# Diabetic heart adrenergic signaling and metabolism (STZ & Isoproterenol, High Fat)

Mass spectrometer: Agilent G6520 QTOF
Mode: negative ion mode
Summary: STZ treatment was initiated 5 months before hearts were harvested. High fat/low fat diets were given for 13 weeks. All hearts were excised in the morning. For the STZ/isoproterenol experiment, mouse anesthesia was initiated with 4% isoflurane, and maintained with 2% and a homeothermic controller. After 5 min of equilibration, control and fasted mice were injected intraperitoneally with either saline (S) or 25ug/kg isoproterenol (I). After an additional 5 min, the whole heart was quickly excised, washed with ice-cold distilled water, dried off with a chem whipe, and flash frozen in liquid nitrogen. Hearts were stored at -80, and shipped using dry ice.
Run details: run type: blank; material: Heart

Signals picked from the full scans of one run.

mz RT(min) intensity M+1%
174.078 9.32 2.0e3 -
692.631 9.32 2.0e3 -
624.701 9.32 1.9e3 -
568.698 9.32 1.9e3 -
544.801 9.32 1.8e3 -
486.777 9.32 1.8e3 -
738.611 9.32 1.5e3 -
820.530 9.33 3.1e3 -
844.551 9.33 2.8e3 -
368.865 9.33 2.6e3 -
298.915 9.33 2.5e3 -
296.831 9.33 2.3e3 -
762.536 9.33 2.2e3 -
614.711 9.33 1.9e3 -
848.540 9.33 1.8e3 -
532.868 9.33 1.8e3 -
252.952 9.33 1.8e3 -
852.509 9.33 1.7e3 -
876.497 9.33 1.6e3 -
640.629 9.33 1.5e3 -
670.669 9.33 1.5e3 -
538.740 9.33 1.4e3 -
310.904 9.35 2.3e3 -
744.556 9.35 1.9e3 -
858.516 9.35 1.8e3 -
928.453 9.35 1.8e3 -
640.617 9.35 1.8e3 -
322.869 9.35 1.7e3 -
550.756 9.35 1.5e3 -
800.552 9.37 1.8e3 -
502.839 9.37 1.7e3 -
444.802 9.37 1.7e3 -
906.491 9.37 1.7e3 -
448.873 9.37 1.7e3 -
492.798 9.37 1.5e3 -
304.844 9.38 2.8e3 -
636.629 9.38 2.8e3 -
362.801 9.38 2.4e3 -
762.545 9.38 2.2e3 -
752.562 9.38 2.0e3 -
576.703 9.38 2.0e3 -
866.505 9.38 1.8e3 -
342.907 9.38 1.8e3 -
660.662 9.38 1.7e3 -
828.483 9.38 1.6e3 -
628.665 9.38 1.6e3 -
984.404 9.38 1.5e3 -
516.769 9.38 1.5e3 -
370.853 9.38 1.4e3 -
290.836 9.38 1.4e3 -
740.596 9.38 1.4e3 -
482.694 9.40 2.5e3 -
228.912 9.40 2.4e3 -
764.512 9.40 2.1e3 -
518.773 9.40 1.8e3 -
760.551 9.40 1.7e3 -
822.502 9.40 1.7e3 -
564.701 9.40 1.5e3 -
238.874 9.42 3.2e3 -
536.670 9.42 2.9e3 -
704.578 9.42 2.2e3 -
460.748 9.42 2.2e3 -
240.871 9.42 2.1e3 -
702.594 9.42 1.9e3 -
706.563 9.42 1.8e3 -
692.619 9.42 1.8e3 -
426.823 9.42 1.7e3 -
460.912 9.42 1.7e3 -
436.842 9.42 1.7e3 -
890.404 9.42 1.6e3 -
398.794 9.42 1.5e3 -
650.684 9.42 1.4e3 -
272.870 9.43 2.6e3 -
398.871 9.43 2.1e3 -
830.462 9.43 2.0e3 -
626.667 9.43 2.0e3 -
486.866 9.43 2.0e3 -
959.942 9.43 1.8e3 -
168.955 9.45 2.6e3 -
420.758 9.45 2.4e3 -
762.528 9.45 2.2e3 -
786.447 9.45 1.7e3 -
662.540 9.45 1.5e3 -
904.488 9.45 1.4e3 -
556.746 9.45 1.4e3 -
200.879 9.47 5.3e3 -
638.618 9.47 2.6e3 -
766.494 9.47 2.5e3 -
816.492 9.47 2.0e3 -
876.490 9.47 1.7e3 -
502.760 9.47 1.5e3 -
226.913 9.48 3.2e3 -
578.663 9.48 3.1e3 -
284.873 9.48 2.0e3 -
696.568 9.48 2.0e3 -
402.788 9.48 2.0e3 -
274.912 9.48 1.9e3 -
576.688 9.48 1.8e3 -
754.543 9.48 1.7e3 -
404.787 9.48 1.6e3 -
826.477 9.48 1.5e3 -
686.598 9.48 1.4e3 -
1006.319 9.48 1.4e3 -
422.752 9.50 3.1e3 -
274.867 9.50 2.7e3 -
520.704 9.50 2.6e3 -
580.656 9.50 2.1e3 -
702.584 9.50 2.0e3 -
830.448 9.50 2.0e3 -
752.549 9.50 1.6e3 -
950.360 9.50 1.6e3 -
538.667 9.52 4.6e3 -
764.500 9.52 2.2e3 -
662.547 9.52 1.8e3 -
292.833 9.52 1.8e3 -
756.529 9.52 1.8e3 -
810.511 9.52 1.7e3 -
710.550 9.52 1.7e3 -
744.541 9.52 1.6e3 -
948.370 9.52 1.6e3 -
476.694 9.52 1.6e3 -
998.334 9.52 1.4e3 -
540.653 9.53 4.2e3 -
650.576 9.53 2.4e3 -
770.494 9.53 2.3e3 -
286.872 9.53 2.0e3 -
708.547 9.53 1.8e3 -
152.927 9.53 1.7e3 -
718.525 9.53 1.6e3 -
1008.305 9.53 1.4e3 -
318.790 9.55 4.1e3 -
654.582 9.55 4.0e3 -
712.541 9.55 2.5e3 -
724.492 9.55 2.1e3 -
612.574 9.55 1.9e3 -
522.704 9.55 1.8e3 -
758.531 9.55 1.7e3 -
884.406 9.55 1.6e3 -
812.496 9.55 1.6e3 -
936.411 9.55 1.5e3 -
474.903 9.55 1.4e3 -
598.619 9.57 4.0e3 -
652.578 9.57 2.6e3 -
832.442 9.57 2.4e3 -
298.828 9.57 2.1e3 -
762.511 9.57 2.1e3 -
134.894 9.57 1.9e3 -
640.603 9.57 1.8e3 -
424.745 9.57 1.8e3 -
416.740 9.57 1.8e3 -
888.407 9.57 1.6e3 -
656.577 9.58 4.0e3 -
636.615 9.58 2.9e3 -
714.535 9.58 2.7e3 -
478.715 9.58 2.3e3 -
378.911 9.58 2.1e3 -
470.758 9.58 1.5e3 -
898.365 9.58 1.4e3 -
938.379 9.58 1.4e3 -
488.662 9.60 3.1e3 -
424.696 9.60 2.5e3 -
364.797 9.60 2.2e3 -
462.746 9.60 2.0e3 -
320.871 9.60 1.9e3 -
822.457 9.60 1.8e3 -
948.356 9.60 1.7e3 -
900.359 9.60 1.6e3 -
886.408 9.60 1.6e3 -
814.454 9.60 1.4e3 -
1016.273 9.60 1.4e3 -
480.709 9.62 4.1e3 -
592.611 9.62 3.0e3 -
376.748 9.62 2.7e3 -
776.459 9.62 2.5e3 -
706.545 9.62 2.3e3 -
716.536 9.62 2.1e3 -
412.745 9.62 1.9e3 -
708.533 9.62 1.7e3 -
728.482 9.62 1.7e3 -
816.472 9.62 1.5e3 -
544.724 9.62 1.5e3 -
868.520 9.62 1.5e3 -
590.611 9.63 4.4e3 -
596.626 9.63 4.1e3 -
540.649 9.63 4.0e3 -
658.570 9.63 2.9e3 -
604.583 9.63 2.7e3 -
470.705 9.63 2.3e3 -
842.410 9.63 2.3e3 -
534.653 9.63 2.2e3 -
840.405 9.63 2.1e3 -
838.402 9.63 1.9e3 -
702.572 9.63 1.8e3 -
890.401 9.63 1.7e3 -
892.395 9.63 1.6e3 -
322.863 9.63 1.5e3 -
260.833 9.65 3.9e3 -
530.661 9.65 3.8e3 -
542.626 9.65 3.4e3 -
766.470 9.65 3.2e3 -
824.417 9.65 1.8e3 -
722.500 9.65 1.8e3 -
844.397 9.65 1.6e3 -
1002.293 9.65 1.5e3 -
550.619 9.67 5.6e3 -
374.750 9.67 4.1e3 -
594.625 9.67 2.9e3 -
774.464 9.67 2.9e3 -
772.485 9.67 2.8e3 -
638.607 9.67 2.5e3 -
768.489 9.67 2.5e3 -
198.956 9.67 1.9e3 -
672.518 9.67 1.9e3 -
614.556 9.67 1.7e3 -
718.513 9.67 1.6e3 -
1010.277 9.67 1.5e3 -
606.578 9.68 4.2e3 -
610.572 9.68 3.7e3 -
546.621 9.68 3.1e3 -
414.743 9.68 2.8e3 -
494.660 9.68 2.7e3 -
786.440 9.68 2.2e3 75
914.310 9.68 2.1e3 -
528.682 9.68 2.0e3 -
356.785 9.68 2.0e3 -
762.500 9.68 1.9e3 -
436.703 9.68 1.9e3 -
1084.205 9.68 1.7e3 -
548.621 9.70 5.6e3 -
248.826 9.70 5.2e3 -
490.664 9.70 5.2e3 -
552.617 9.70 4.2e3 -
588.616 9.70 4.0e3 -
540.641 9.70 3.9e3 -
472.702 9.70 3.6e3 -
778.441 9.70 3.1e3 -
764.468 9.70 3.1e3 -
780.444 9.70 3.0e3 -
724.489 9.70 2.4e3 -
662.531 9.70 2.3e3 -
274.870 9.70 2.2e3 -
670.523 9.70 2.0e3 -
644.599 9.70 1.8e3 -
1000.278 9.70 1.8e3 -
826.420 9.70 1.6e3 -
354.788 9.70 1.6e3 -
952.330 9.70 1.5e3 -
902.355 9.70 1.4e3 -
274.909 9.70 1.4e3 -
666.532 9.72 3.2e3 -
664.534 9.72 3.1e3 -
782.446 9.72 3.1e3 -
602.578 9.72 2.6e3 -
882.351 9.72 2.6e3 -
198.954 9.72 2.1e3 -
726.487 9.72 2.1e3 -
842.398 9.72 2.0e3 -
958.310 9.72 1.9e3 -
428.690 9.72 1.7e3 -
155.055 9.72 1.6e3 -
1142.168 9.72 1.4e3 -
492.662 9.73 5.0e3 -
532.655 9.73 4.3e3 -
646.575 9.73 2.9e3 -
430.709 9.73 2.8e3 -
612.569 9.73 2.2e3 -
836.407 9.73 1.9e3 -
720.499 9.73 1.5e3 -
480.783 9.73 1.4e3 -
424.698 9.75 3.2e3 -
604.576 9.75 2.8e3 -
263.092 9.75 2.3e3 -
528.673 9.75 1.9e3 -
1089.191 9.75 1.6e3 -
730.465 9.75 1.5e3 -
846.392 9.75 1.5e3 -
434.705 9.77 4.0e3 -
372.753 9.77 2.7e3 -
677.492 9.77 2.6e3 -
788.427 9.77 2.2e3 -
682.486 9.77 2.0e3 -
669.509 9.77 1.4e3 -
608.576 9.78 5.4e3 -
648.551 9.78 3.5e3 -
474.697 9.78 3.2e3 -
776.439 9.78 3.0e3 -
824.397 9.78 2.8e3 -
668.528 9.78 2.8e3 -
364.795 9.78 2.1e3 -
1085.188 9.78 2.0e3 -
834.407 9.78 1.7e3 -
885.345 9.78 1.5e3 -
432.708 9.80 5.0e3 -
784.442 9.80 2.9e3 45
320.867 9.80 1.5e3 -
486.647 9.82 2.7e3 -
602.568 9.82 2.6e3 -
646.562 9.82 2.6e3 -
789.438 9.82 1.8e3 -
554.616 9.82 1.8e3 -
520.701 9.82 1.7e3 -
938.319 9.82 1.7e3 -
1008.273 9.82 1.5e3 -
482.666 9.83 3.2e3 -
650.540 9.83 2.4e3 -
1119.160 9.83 1.8e3 -
796.513 9.85 3.5e3 -
1029.227 9.85 3.1e3 -
600.575 9.85 3.1e3 -
912.429 9.85 1.5e3 -
830.434 9.85 1.4e3 -
1001.245 9.87 2.7e3 -
470.703 9.87 1.8e3 -
308.781 9.87 1.8e3 -
868.557 9.87 1.6e3 -
832.411 9.87 1.4e3 -
774.446 9.88 2.7e3 -
820.533 9.88 2.7e3 -
134.893 9.88 2.5e3 -
704.539 9.88 1.4e3 -
104.029 9.90 3.9e3 -
544.608 9.90 3.5e3 -
1147.140 9.90 2.5e3 -
1089.180 9.90 2.3e3 -
528.665 9.90 1.6e3 -
176.034 9.90 1.6e3 -
484.652 9.91 4.0e3 -
763.428 9.91 2.3e3 -
1143.145 9.91 1.9e3 -
1150.131 9.91 1.6e3 -
841.939 9.91 1.6e3 -
944.305 9.91 1.5e3 -
1144.143 9.93 3.2e3 -
189.035 9.93 2.9e3 -
426.692 9.93 2.9e3 -
1084.189 9.93 2.7e3 -
1117.159 9.93 2.3e3 -
1059.202 9.93 2.2e3 99
1056.212 9.93 2.2e3 -
198.945 9.93 2.0e3 -
660.527 9.93 1.8e3 -
768.453 9.93 1.8e3 -
1173.127 9.93 1.6e3 108
855.500 9.93 1.4e3 -
1088.182 9.95 4.0e3 -
161.985 9.95 2.4e3 -
1114.166 9.95 2.1e3 102
542.611 9.96 4.0e3 -
971.267 9.96 3.4e3 -
999.249 9.96 3.1e3 -
998.253 9.96 2.9e3 -
598.597 9.96 2.6e3 -
908.316 9.96 2.5e3 -
480.695 9.96 2.2e3 -
672.499 9.96 1.9e3 -
827.381 9.96 1.6e3 -
1149.137 9.96 1.5e3 -
1058.205 9.98 2.7e3 -
997.252 9.98 2.6e3 -
1027.229 9.98 2.4e3 -
658.540 9.98 1.7e3 -
1176.124 9.98 1.6e3 83
204.056 9.98 1.4e3 -
881.336 10.00 3.5e3 -
482.656 10.01 3.6e3 -
1055.211 10.01 1.7e3 -
996.265 10.01 1.4e3 -
1087.184 10.03 2.6e3 -
1146.141 10.05 3.7e3 -
1002.246 10.05 2.1e3 -
1061.200 10.05 1.9e3 -
834.393 10.05 1.5e3 -
212.010 10.06 5.6e3 -
914.308 10.06 4.0e3 -
823.377 10.06 3.8e3 -
1148.137 10.06 2.8e3 -
1090.178 10.06 2.6e3 -
1142.145 10.06 2.1e3 -
879.339 10.06 1.7e3 -
762.443 10.06 1.5e3 -
973.265 10.08 2.1e3 -
214.008 10.08 2.1e3 -
938.297 10.08 1.8e3 -
1092.175 10.08 1.6e3 -
857.490 10.08 1.5e3 -
735.442 10.10 3.2e3 -
650.507 10.10 3.0e3 -
909.315 10.10 2.3e3 -
788.411 10.10 1.8e3 -
967.274 10.10 1.8e3 -
799.389 10.10 1.7e3 -
968.271 10.11 6.0e3 -
252.820 10.11 3.8e3 -
826.379 10.11 3.4e3 -
940.296 10.11 3.3e3 -
797.396 10.11 2.9e3 -
1024.231 10.11 2.8e3 -
1116.163 10.11 2.2e3 -
1118.161 10.11 2.2e3 -
795.400 10.13 4.2e3 -
